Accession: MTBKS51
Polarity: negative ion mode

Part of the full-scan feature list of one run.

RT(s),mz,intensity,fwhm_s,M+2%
217,174.881,8.1e0,3,-
218,537.123,3.9e1,3,-
218,1536.577,6.1e0,3,-
219,1376.955,7.1e0,2,-
219,373.046,6.1e0,7,-
219,102.950,2.5e1,16,-
219,183.024,1.4e1,3,-
220,115.929,9.1e0,6,-
220,112.990,5.1e0,4,-
220,206.976,1.4e1,11,-
221,164.902,6.1e0,4,-
222,683.253,3.3e1,3,-
222,385.119,2.5e1,4,-
222,492.116,5.0e1,5,-
222,137.013,4.6e1,11,-
223,190.057,1.9e1,3,-
223,178.987,9.1e0,7,-
223,306.092,8.3e0,4,-
223,103.924,1.7e1,6,-
224,134.998,1.5e1,3,-
224,146.942,1.4e1,12,-
224,103.929,1.2e1,5,-
224,784.160,2.7e1,9,-
224,793.140,2.2e1,3,-
224,174.884,6.1e0,3,-
224,473.126,6.1e0,4,-
225,792.121,6.2e1,2,-
225,837.196,6.0e1,3,-
225,223.068,5.5e1,4,-
225,183.017,1.8e1,4,-
225,802.211,4.0e1,3,-
225,1139.229,1.8e1,2,-
225,224.068,1.1e1,3,-
225,160.904,7.1e0,5,-
226,372.047,2.7e1,5,-
226,857.157,2.0e1,4,-
226,101.027,1.2e1,3,-
227,400.081,4.8e1,5,-
228,522.964,1.6e1,5,-
228,103.922,1.0e1,3,-
229,857.141,4.7e1,3,-
229,859.142,2.3e1,3,-
229,650.089,2.6e1,2,-
229,152.900,2.2e1,3,-
230,447.065,6.3e1,9,-
230,473.094,7.0e1,2,-
230,811.314,6.7e1,3,-
230,221.088,6.3e1,2,-
230,923.135,4.8e1,4,-
230,396.178,3.8e1,3,-
230,509.993,3.4e1,3,-
231,295.085,7.1e1,4,-
231,485.046,6.7e1,3,-
231,372.051,4.1e1,7,-
231,179.073,4.1e1,3,-
231,822.165,4.1e1,3,-
231,367.105,4.1e1,4,-
231,607.165,3.9e1,3,-
231,529.041,3.6e1,4,-
231,427.115,3.5e1,3,-
231,646.970,3.1e1,4,-
231,527.052,2.4e1,3,-
231,990.180,1.3e1,3,-
231,756.159,6.5e1,5,-
231,116.931,4.2e1,41,-
231,193.054,1.6e1,6,-
231,261.989,8.9e0,5,-
232,629.967,3.6e1,3,-
232,101.026,6.1e0,4,-
234,567.060,1.9e1,3,-
234,162.988,1.2e1,7,-
235,433.216,3.0e1,3,-
235,976.311,7.1e0,4,-
235,337.154,2.5e1,2,-
236,577.000,7.0e1,3,-
236,547.029,4.5e1,3,-
236,447.056,4.5e1,10,-
236,571.987,3.0e1,3,-
236,862.174,2.7e1,3,-
236,692.917,2.4e1,3,-
236,491.065,2.3e1,3,-
236,1175.343,8.1e0,4,-
236,475.057,5.7e1,3,-
236,492.083,4.6e1,5,-
236,507.045,4.2e1,5,-
236,1000.203,2.9e1,4,-
237,152.901,2.5e1,3,-
237,102.950,1.8e1,6,-
237,659.933,5.5e0,3,-
238,193.056,4.4e1,2,-
238,115.920,9.9e0,12,-
239,739.203,1.6e1,4,-
239,824.154,6.9e1,3,-
239,164.053,3.5e1,3,-
239,183.021,1.7e1,7,-
240,428.011,3.9e1,5,-
240,325.098,3.3e1,3,-
240,121.029,2.1e1,3,-
240,401.109,2.0e1,4,-
240,357.137,5.2e1,3,-
